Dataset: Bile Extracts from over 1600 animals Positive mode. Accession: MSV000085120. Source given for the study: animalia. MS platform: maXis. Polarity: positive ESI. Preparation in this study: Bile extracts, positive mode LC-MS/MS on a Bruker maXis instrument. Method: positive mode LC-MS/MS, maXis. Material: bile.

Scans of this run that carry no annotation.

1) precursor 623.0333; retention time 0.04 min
ion 623.033: 87
ion 559.023: 5
ion 558.016: 35
ion 541.010: 11
ion 540.006: 100
ion 477.989: 41
ion 475.994: 22
ion 457.987: 7
ion 455.987: 22
ion 415.974: 16
ion 413.977: 14
ion 393.970: 25
ion 373.966: 6
ion 351.961: 9
ion 333.950: 5
ion 331.953: 12
ion 289.943: 7
ion 269.938: 6

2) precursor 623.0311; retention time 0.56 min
ion 623.030: 85
ion 558.020: 32
ion 541.010: 13
ion 540.006: 100
ion 477.989: 42
ion 475.993: 22
ion 457.981: 7
ion 455.987: 22
ion 415.972: 13
ion 413.976: 15
ion 393.971: 23
ion 373.964: 5
ion 351.961: 10
ion 333.949: 5
ion 331.953: 13
ion 291.938: 6
ion 290.929: 6
ion 289.940: 9

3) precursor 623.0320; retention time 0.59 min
ion 623.032: 89
ion 558.018: 36
ion 541.007: 13
ion 540.007: 100
ion 478.984: 5
ion 477.989: 40
ion 475.993: 23
ion 457.984: 7
ion 455.988: 22
ion 415.973: 14
ion 413.974: 15
ion 393.967: 26
ion 353.955: 5
ion 352.943: 5
ion 351.959: 11
ion 331.952: 12
ion 290.927: 8
ion 289.943: 8

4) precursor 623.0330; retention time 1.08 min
ion 623.033: 89
ion 558.016: 34
ion 541.008: 11
ion 540.006: 100
ion 477.990: 40
ion 475.994: 21
ion 457.984: 7
ion 455.987: 21
ion 415.973: 14
ion 413.977: 15
ion 393.970: 23
ion 351.959: 10
ion 331.951: 11
ion 329.956: 5
ion 291.941: 5
ion 289.943: 8
ion 287.947: 6
ion 269.933: 5

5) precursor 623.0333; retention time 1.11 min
ion 623.032: 94
ion 558.019: 33
ion 541.015: 13
ion 540.007: 100
ion 478.988: 6
ion 477.989: 43
ion 475.994: 27
ion 457.983: 6
ion 455.988: 21
ion 415.972: 15
ion 413.973: 16
ion 393.970: 22
ion 373.969: 5
ion 353.957: 5
ion 351.959: 10
ion 331.953: 12
ion 289.943: 7
ion 287.949: 6

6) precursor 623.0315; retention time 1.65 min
ion 623.033: 89
ion 558.016: 35
ion 541.009: 12
ion 540.007: 100
ion 478.991: 5
ion 477.989: 41
ion 475.994: 24
ion 457.985: 7
ion 455.988: 20
ion 415.970: 16
ion 413.976: 16
ion 395.965: 6
ion 393.970: 24
ion 353.955: 5
ion 351.959: 9
ion 331.955: 12
ion 289.944: 8
ion 269.937: 6

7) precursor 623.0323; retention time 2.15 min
ion 623.032: 94
ion 559.017: 5
ion 558.019: 36
ion 541.007: 11
ion 540.006: 100
ion 477.990: 41
ion 475.993: 25
ion 457.981: 8
ion 455.987: 21
ion 415.972: 15
ion 413.976: 14
ion 395.964: 5
ion 393.972: 23
ion 373.963: 6
ion 351.960: 9
ion 331.950: 10
ion 289.943: 7
ion 287.945: 6

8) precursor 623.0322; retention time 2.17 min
ion 623.032: 91
ion 558.017: 36
ion 541.008: 14
ion 540.007: 100
ion 478.984: 5
ion 477.990: 42
ion 475.992: 23
ion 457.982: 8
ion 455.986: 23
ion 415.974: 15
ion 413.974: 15
ion 393.970: 23
ion 353.951: 5
ion 351.957: 9
ion 331.953: 12
ion 291.937: 5
ion 290.926: 5
ion 289.940: 6

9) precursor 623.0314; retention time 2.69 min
ion 623.030: 87
ion 558.017: 36
ion 541.012: 12
ion 540.007: 100
ion 478.987: 5
ion 477.989: 38
ion 475.992: 24
ion 457.980: 7
ion 455.989: 19
ion 415.973: 13
ion 413.974: 17
ion 393.970: 26
ion 353.953: 6
ion 351.961: 9
ion 331.955: 13
ion 290.925: 5
ion 289.944: 7
ion 269.935: 5

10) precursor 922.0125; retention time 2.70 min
ion 922.008: 100
ion 807.244: 1
ion 789.958: 2
ion 789.914: 2
ion 677.955: 1
ion 677.913: 1
ion 622.030: 2
ion 477.034: 1
ion 453.929: 1
ion 319.099: 1
ion 303.070: 2
ion 302.075: 3
ion 301.070: 18
ion 279.081: 1
ion 237.012: 1
ion 226.996: 1
ion 226.024: 1
ion 204.046: 1

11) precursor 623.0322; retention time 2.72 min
ion 623.031: 97
ion 558.017: 39
ion 541.007: 14
ion 540.006: 100
ion 477.989: 45
ion 475.993: 25
ion 457.982: 9
ion 455.986: 25
ion 415.972: 16
ion 413.976: 18
ion 395.969: 6
ion 393.970: 24
ion 353.955: 6
ion 351.959: 10
ion 331.954: 16
ion 291.938: 5
ion 290.929: 6
ion 289.942: 7

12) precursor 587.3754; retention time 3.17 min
ion 558.014: 14
ion 413.973: 11
ion 385.241: 15
ion 286.178: 72
ion 282.181: 14
ion 270.160: 10
ion 269.170: 23
ion 268.164: 100
ion 241.155: 13
ion 223.148: 9
ion 213.163: 34
ion 203.141: 14
ion 199.148: 11
ion 187.108: 63
ion 185.159: 20
ion 171.149: 18
ion 169.098: 22
ion 159.117: 23

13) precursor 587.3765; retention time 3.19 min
ion 558.011: 8
ion 385.219: 8
ion 382.256: 7
ion 357.242: 17
ion 287.180: 8
ion 286.175: 59
ion 269.166: 14
ion 268.165: 100
ion 241.158: 8
ion 223.145: 9
ion 213.158: 24
ion 203.141: 14
ion 187.108: 39
ion 185.165: 35
ion 172.154: 7
ion 171.146: 8
ion 169.094: 11
ion 159.117: 14

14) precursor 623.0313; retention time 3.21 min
ion 623.032: 93
ion 558.017: 36
ion 541.009: 12
ion 540.006: 100
ion 477.988: 42
ion 475.990: 21
ion 457.977: 6
ion 455.987: 23
ion 415.972: 14
ion 413.978: 17
ion 395.965: 5
ion 393.970: 24
ion 373.966: 5
ion 353.955: 5
ion 351.957: 11
ion 331.955: 10
ion 289.942: 9
ion 287.948: 7

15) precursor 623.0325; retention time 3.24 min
ion 623.031: 90
ion 559.020: 5
ion 558.018: 32
ion 541.006: 13
ion 540.007: 100
ion 477.988: 41
ion 475.993: 21
ion 457.988: 8
ion 455.989: 24
ion 415.972: 16
ion 413.975: 18
ion 395.963: 5
ion 393.969: 21
ion 353.957: 6
ion 351.961: 9
ion 331.954: 11
ion 311.949: 5
ion 289.944: 10

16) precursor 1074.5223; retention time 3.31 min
ion 1074.521: 21
ion 812.381: 16
ion 701.354: 9
ion 667.322: 7
ion 666.317: 34
ion 666.226: 8
ion 665.311: 100
ion 604.304: 10
ion 570.263: 8
ion 569.269: 15
ion 568.274: 24
ion 508.270: 11
ion 507.249: 11
ion 472.229: 7
ion 471.207: 22
ion 374.157: 7
ion 372.181: 11
ion 360.193: 8

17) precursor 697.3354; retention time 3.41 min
ion 623.012: 6
ion 622.024: 6
ion 564.310: 5
ion 473.226: 5
ion 361.137: 13
ion 360.142: 100
ion 360.069: 7
ion 360.030: 5
ion 343.136: 7
ion 342.128: 11
ion 264.085: 5
ion 263.087: 10
ion 245.078: 10
ion 228.106: 7
ion 227.101: 60
ion 199.105: 23
ion 197.111: 5
ion 185.066: 5

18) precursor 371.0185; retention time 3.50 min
ion 361.031: 14
ion 349.006: 7
ion 344.018: 16
ion 343.023: 100
ion 342.922: 6
ion 331.941: 6
ion 325.010: 14
ion 307.004: 10
ion 288.990: 8
ion 288.936: 7
ion 268.004: 7
ion 266.991: 28
ion 266.941: 7
ion 248.983: 56
ion 233.972: 7
ion 194.959: 7
ion 185.139: 6
ion 178.960: 6

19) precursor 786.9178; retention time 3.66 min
ion 629.956: 5
ion 557.206: 5
ion 428.230: 6
ion 365.204: 7
ion 302.110: 7
ion 294.176: 5
ion 278.968: 5
ion 227.166: 8
ion 218.109: 12
ion 217.119: 100
ion 217.080: 6
ion 199.102: 6
ion 183.152: 19
ion 167.046: 6

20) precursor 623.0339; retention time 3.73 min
ion 623.032: 91
ion 558.016: 34
ion 541.009: 12
ion 540.005: 100
ion 477.989: 43
ion 475.992: 25
ion 457.978: 6
ion 455.987: 24
ion 415.971: 13
ion 413.977: 15
ion 395.965: 5
ion 393.968: 25
ion 353.951: 5
ion 351.958: 10
ion 331.952: 12
ion 329.957: 6
ion 289.940: 6
ion 125.992: 6

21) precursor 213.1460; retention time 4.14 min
ion 213.148: 5
ion 211.151: 6
ion 211.136: 5
ion 211.097: 6
ion 194.006: 11
ion 169.990: 19
ion 168.993: 13
ion 167.994: 100
ion 165.978: 25
ion 160.105: 7
ion 154.069: 7
ion 149.941: 5
ion 138.125: 5
ion 137.010: 7
ion 136.017: 16
ion 135.012: 15
ion 109.015: 9
ion 105.037: 6

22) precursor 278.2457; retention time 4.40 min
ion 230.008: 4
ion 220.178: 21
ion 219.173: 100
ion 219.127: 5
ion 204.980: 5
ion 204.148: 7
ion 203.141: 24
ion 199.988: 7
ion 187.108: 8
ion 181.110: 5
ion 161.135: 5
ion 149.024: 4

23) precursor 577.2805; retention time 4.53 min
ion 577.278: 100
ion 559.275: 6
ion 554.247: 5
ion 541.216: 5
ion 537.194: 8
ion 536.236: 10
ion 458.342: 11
ion 363.301: 5
ion 297.220: 6
ion 285.036: 6
ion 253.192: 13
ion 245.224: 6
ion 185.137: 6
ion 171.113: 6
ion 142.938: 99
ion 113.098: 5

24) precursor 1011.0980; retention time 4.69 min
ion 1000.611: 7
ion 524.291: 10
ion 523.286: 31
ion 522.284: 100
ion 504.278: 9
ion 500.303: 13
ion 484.293: 5
ion 483.297: 16
ion 482.291: 47
ion 466.280: 8
ion 465.283: 21
ion 464.281: 96

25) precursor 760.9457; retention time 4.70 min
ion 524.292: 5
ion 523.290: 17
ion 522.286: 62
ion 506.281: 5
ion 505.268: 9
ion 504.274: 24
ion 487.263: 9
ion 486.263: 26
ion 483.292: 7
ion 482.295: 12
ion 466.282: 11
ion 465.285: 29
ion 464.280: 100
ion 464.182: 5
ion 339.266: 4

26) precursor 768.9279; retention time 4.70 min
ion 523.293: 7
ion 522.285: 33
ion 505.275: 5
ion 504.276: 16
ion 502.235: 6
ion 486.267: 12
ion 482.292: 5
ion 466.282: 13
ion 465.285: 34
ion 465.242: 10
ion 464.281: 100
ion 339.266: 6
ion 208.062: 6
ion 201.166: 5

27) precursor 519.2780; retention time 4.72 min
ion 504.270: 21
ion 503.221: 5
ion 502.229: 14
ion 487.271: 8
ion 486.264: 100
ion 466.283: 7
ion 465.283: 13
ion 464.281: 43
ion 339.264: 11
ion 321.256: 6
ion 215.179: 7
ion 208.065: 7
ion 201.163: 10
ion 175.144: 4
ion 148.003: 50
ion 126.022: 6

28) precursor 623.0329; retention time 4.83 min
ion 623.033: 97
ion 558.016: 32
ion 541.015: 13
ion 540.006: 100
ion 478.978: 7
ion 477.987: 41
ion 475.996: 25
ion 457.988: 7
ion 455.985: 19
ion 415.969: 14
ion 413.974: 14
ion 393.966: 20
ion 353.954: 7
ion 351.958: 9
ion 331.954: 11
ion 291.941: 5
ion 290.925: 5
ion 289.943: 6

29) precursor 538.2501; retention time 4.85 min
ion 538.252: 100
ion 521.250: 7
ion 521.203: 3
ion 520.246: 18
ion 503.227: 2
ion 502.209: 7
ion 459.296: 3
ion 441.313: 3
ion 426.223: 3
ion 367.293: 2
ion 308.899: 2
ion 281.156: 3
ion 211.145: 2
ion 170.965: 3
ion 159.105: 3
ion 146.113: 3
ion 119.084: 3
ion 105.072: 3

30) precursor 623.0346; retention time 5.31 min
ion 623.033: 92
ion 558.018: 38
ion 541.007: 9
ion 540.006: 100
ion 478.983: 6
ion 477.991: 38
ion 475.992: 23
ion 457.990: 6
ion 455.985: 22
ion 415.970: 17
ion 413.975: 15
ion 393.968: 23
ion 351.960: 9
ion 331.950: 10
ion 290.926: 5
ion 289.942: 10
ion 287.948: 7
ion 125.989: 6

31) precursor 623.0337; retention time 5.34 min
ion 623.033: 91
ion 558.020: 32
ion 541.010: 12
ion 540.007: 100
ion 477.990: 42
ion 475.995: 24
ion 457.986: 7
ion 455.987: 19
ion 415.975: 15
ion 413.980: 16
ion 395.962: 5
ion 393.968: 23
ion 351.961: 10
ion 333.950: 6
ion 331.953: 12
ion 291.939: 6
ion 289.941: 7
ion 287.950: 7

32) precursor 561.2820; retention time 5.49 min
ion 561.281: 45
ion 442.342: 6
ion 441.326: 15
ion 142.937: 100

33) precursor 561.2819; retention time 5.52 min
ion 561.290: 29
ion 442.334: 4
ion 442.309: 4
ion 441.329: 12
ion 144.933: 9
ion 142.938: 100

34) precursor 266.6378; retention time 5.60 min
ion 258.044: 18
ion 254.998: 9
ion 246.988: 8
ion 244.026: 13
ion 228.976: 32
ion 224.106: 8
ion 216.975: 42
ion 198.967: 16
ion 190.960: 14
ion 185.077: 13
ion 184.070: 100
ion 167.021: 11
ion 162.949: 12
ion 149.013: 19
ion 131.003: 14
ion 125.000: 11
ion 112.991: 13
ion 104.108: 45

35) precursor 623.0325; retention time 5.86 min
ion 623.032: 100
ion 558.016: 35
ion 541.008: 13
ion 540.005: 98
ion 478.988: 5
ion 477.989: 42
ion 475.994: 25
ion 457.982: 7
ion 455.989: 20
ion 416.960: 6
ion 415.972: 13
ion 413.976: 12
ion 395.966: 5
ion 393.970: 22
ion 351.959: 10
ion 331.953: 14
ion 289.945: 7
ion 269.939: 7

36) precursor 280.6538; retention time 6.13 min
ion 273.008: 8
ion 254.996: 10
ion 246.987: 14
ion 228.980: 19
ion 224.108: 7
ion 221.081: 7
ion 216.977: 21
ion 191.079: 7
ion 190.964: 20
ion 184.075: 100
ion 172.957: 7
ion 167.021: 9
ion 162.947: 6
ion 149.131: 9
ion 149.013: 18
ion 125.000: 8
ion 112.990: 19
ion 104.106: 34

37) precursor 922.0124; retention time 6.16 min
ion 922.015: 100
ion 790.011: 3
ion 771.345: 3
ion 738.219: 4
ion 677.948: 3
ion 548.215: 3
ion 545.325: 4
ion 544.331: 7
ion 486.246: 4
ion 485.254: 6
ion 470.289: 3
ion 451.210: 3
ion 367.065: 3
ion 140.070: 3
ion 104.109: 7

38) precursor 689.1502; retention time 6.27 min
ion 504.331: 5
ion 464.070: 5
ion 366.138: 10
ion 365.138: 100
ion 364.083: 8
ion 363.074: 38
ion 363.026: 6
ion 357.150: 11
ion 351.252: 6
ion 349.232: 18
ion 349.062: 35
ion 184.071: 28

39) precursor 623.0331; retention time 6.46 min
ion 623.030: 83
ion 558.017: 35
ion 541.004: 9
ion 540.006: 100
ion 478.986: 5
ion 477.992: 32
ion 475.990: 18
ion 455.990: 18
ion 415.969: 11
ion 413.972: 16
ion 393.971: 24
ion 351.961: 9
ion 331.952: 12
ion 311.948: 5
ion 291.929: 5
ion 290.924: 5
ion 289.941: 9
ion 125.991: 5

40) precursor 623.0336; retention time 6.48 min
ion 623.032: 100
ion 558.019: 44
ion 541.005: 15
ion 540.007: 97
ion 477.987: 53
ion 475.989: 23
ion 457.978: 9
ion 455.990: 19
ion 415.974: 21
ion 413.975: 18
ion 393.965: 26
ion 391.975: 9
ion 351.962: 10
ion 333.943: 7
ion 331.950: 15
ion 329.952: 6
ion 290.923: 8
ion 289.943: 12

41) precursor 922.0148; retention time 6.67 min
ion 922.011: 100
ion 790.006: 4
ion 566.932: 4
ion 430.858: 4
ion 425.877: 4
ion 305.151: 4
ion 302.141: 11
ion 301.184: 4
ion 301.139: 57
ion 301.075: 5
ion 256.814: 4
ion 184.066: 7

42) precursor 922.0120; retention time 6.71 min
ion 922.011: 100
ion 643.997: 4
ion 464.238: 4
ion 303.144: 6
ion 302.147: 24
ion 301.139: 79
ion 297.225: 6
ion 216.924: 4

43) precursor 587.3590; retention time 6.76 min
ion 558.020: 5
ion 311.253: 10
ion 310.199: 7
ion 309.197: 53
ion 303.248: 5
ion 302.147: 8
ion 301.142: 100

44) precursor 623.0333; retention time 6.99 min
ion 623.028: 88
ion 558.013: 24
ion 541.004: 11
ion 540.006: 100
ion 478.983: 7
ion 477.989: 42
ion 477.912: 6
ion 475.992: 25
ion 457.981: 11
ion 455.981: 16
ion 415.971: 18
ion 413.974: 17
ion 393.966: 25
ion 351.961: 12
ion 333.947: 6
ion 331.955: 16
ion 290.926: 8
ion 289.950: 9

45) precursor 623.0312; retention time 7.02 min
ion 623.033: 92
ion 559.029: 7
ion 558.020: 34
ion 541.013: 12
ion 540.006: 100
ion 478.985: 9
ion 477.990: 46
ion 475.992: 28
ion 455.984: 17
ion 415.979: 15
ion 413.974: 17
ion 395.967: 6
ion 393.970: 29
ion 351.959: 11
ion 333.949: 6
ion 331.949: 19
ion 289.939: 10
ion 287.948: 6

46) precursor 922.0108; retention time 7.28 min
ion 922.002: 100
ion 677.971: 7
ion 666.636: 5
ion 616.136: 5
ion 400.763: 5
ion 349.220: 6
ion 325.213: 8
ion 301.120: 8
ion 184.086: 6

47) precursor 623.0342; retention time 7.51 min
ion 623.033: 98
ion 558.016: 43
ion 541.006: 11
ion 540.006: 100
ion 477.987: 47
ion 475.992: 28
ion 457.985: 9
ion 455.980: 20
ion 415.972: 18
ion 413.972: 14
ion 393.969: 32
ion 351.943: 9
ion 333.947: 10
ion 331.953: 13
ion 329.955: 9
ion 291.943: 8
ion 289.937: 8
ion 287.944: 8

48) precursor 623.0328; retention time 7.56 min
ion 623.034: 90
ion 558.016: 39
ion 541.011: 17
ion 540.007: 100
ion 478.979: 7
ion 477.991: 36
ion 475.992: 26
ion 457.983: 8
ion 455.985: 28
ion 415.973: 13
ion 413.979: 22
ion 395.970: 9
ion 393.969: 28
ion 353.953: 8
ion 351.960: 12
ion 331.955: 16
ion 289.946: 10
ion 289.920: 6

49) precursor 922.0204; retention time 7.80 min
ion 677.960: 36
ion 669.601: 28
ion 483.348: 27
ion 475.155: 29
ion 427.253: 27
ion 386.873: 43
ion 384.866: 34
ion 362.873: 37
ion 301.137: 100
ion 294.926: 34
ion 256.970: 32
ion 218.920: 32
ion 216.928: 31
ion 216.901: 31
ion 200.961: 48
ion 184.071: 82
ion 157.029: 30

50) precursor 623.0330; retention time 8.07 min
ion 623.037: 93
ion 558.013: 34
ion 557.951: 7
ion 541.005: 15
ion 540.007: 100
ion 478.992: 7
ion 477.993: 38
ion 475.989: 13
ion 457.982: 12
ion 455.989: 19
ion 415.969: 16
ion 413.986: 23
ion 393.973: 31
ion 351.964: 9
ion 331.951: 11
ion 290.936: 7
ion 289.943: 9
ion 167.999: 7

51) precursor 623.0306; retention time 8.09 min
ion 623.027: 71
ion 558.022: 35
ion 541.003: 9
ion 540.009: 100
ion 477.989: 49
ion 475.993: 29
ion 457.980: 11
ion 455.984: 27
ion 415.978: 11
ion 413.976: 19
ion 395.965: 7
ion 393.971: 24
ion 373.967: 7
ion 351.960: 14
ion 331.962: 13
ion 290.920: 7
ion 289.942: 10
ion 269.940: 7

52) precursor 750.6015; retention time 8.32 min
ion 694.522: 5
ion 414.268: 20
ion 413.264: 100
ion 360.315: 10
ion 352.892: 9
ion 301.139: 15
ion 301.116: 4
ion 226.947: 16
ion 218.913: 4
ion 216.921: 19
ion 200.952: 6
ion 189.012: 6
ion 185.075: 6
ion 184.072: 40
ion 158.965: 7
ion 146.984: 5
ion 135.006: 5
ion 125.001: 7

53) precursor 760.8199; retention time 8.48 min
ion 420.831: 4
ion 352.903: 5
ion 310.934: 4
ion 226.950: 29
ion 218.921: 4
ion 216.925: 15
ion 216.896: 5
ion 206.891: 4
ion 200.953: 8
ion 184.073: 100
ion 184.035: 8
ion 158.964: 7

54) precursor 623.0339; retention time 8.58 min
ion 623.037: 86
ion 558.018: 42
ion 541.020: 14
ion 540.002: 100
ion 539.891: 10
ion 477.993: 49
ion 477.923: 10
ion 475.990: 21
ion 455.988: 18
ion 415.964: 17
ion 413.980: 12
ion 393.973: 27
ion 353.957: 16
ion 351.961: 10
ion 331.948: 18
ion 289.934: 12
ion 216.926: 19
ion 125.990: 13

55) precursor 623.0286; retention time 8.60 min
ion 623.034: 77
ion 558.018: 23
ion 541.001: 13
ion 540.005: 100
ion 539.957: 21
ion 539.911: 11
ion 477.990: 48
ion 477.943: 9
ion 475.988: 20
ion 455.987: 26
ion 415.974: 11
ion 413.980: 14
ion 393.971: 20
ion 351.959: 10
ion 331.950: 13
ion 289.935: 8
ion 226.955: 12
ion 216.921: 12

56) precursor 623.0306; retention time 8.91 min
ion 623.031: 83
ion 558.015: 23
ion 540.007: 100
ion 477.994: 39
ion 477.933: 13
ion 475.996: 21
ion 455.985: 19
ion 415.947: 10
ion 413.977: 38
ion 393.972: 27
ion 351.953: 12
ion 331.957: 16
ion 290.934: 13
ion 289.948: 12
ion 248.985: 11
ion 226.948: 33
ion 216.920: 40
ion 158.962: 19

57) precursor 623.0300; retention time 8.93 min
ion 623.027: 100
ion 558.014: 30
ion 541.005: 14
ion 540.001: 93
ion 539.913: 12
ion 477.984: 38
ion 475.998: 23
ion 457.968: 13
ion 455.978: 16
ion 415.971: 19
ion 413.980: 14
ion 393.977: 15
ion 351.959: 23
ion 333.946: 11
ion 331.954: 16
ion 226.947: 19
ion 216.917: 18
ion 158.958: 12

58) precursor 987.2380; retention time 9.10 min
ion 987.226: 93
ion 985.240: 100
ion 985.044: 13
ion 648.789: 9
ion 568.931: 7
ion 478.829: 12
ion 450.931: 7
ion 410.864: 7
ion 404.799: 7
ion 384.848: 8
ion 294.936: 7
ion 241.066: 8
ion 226.950: 27
ion 226.923: 7
ion 225.036: 8
ion 218.918: 17
ion 216.924: 32
ion 158.965: 19

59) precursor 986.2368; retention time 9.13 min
ion 986.230: 100
ion 538.815: 10
ion 530.837: 6
ion 478.853: 9
ion 418.034: 6
ion 410.863: 9
ion 362.892: 6
ion 344.855: 7
ion 284.910: 6
ion 276.943: 6
ion 241.069: 7
ion 232.915: 10
ion 226.952: 30
ion 226.043: 9
ion 218.927: 14
ion 216.928: 19
ion 216.893: 8
ion 158.950: 9

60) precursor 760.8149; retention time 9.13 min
ion 597.490: 10
ion 420.889: 10
ion 362.884: 6
ion 354.894: 9
ion 352.908: 12
ion 339.296: 7
ion 336.932: 6
ion 312.935: 6
ion 284.915: 7
ion 227.938: 8
ion 226.951: 100
ion 218.915: 11
ion 216.923: 59
ion 206.894: 7
ion 200.946: 10
ion 184.072: 29
ion 158.964: 27
ion 120.965: 6
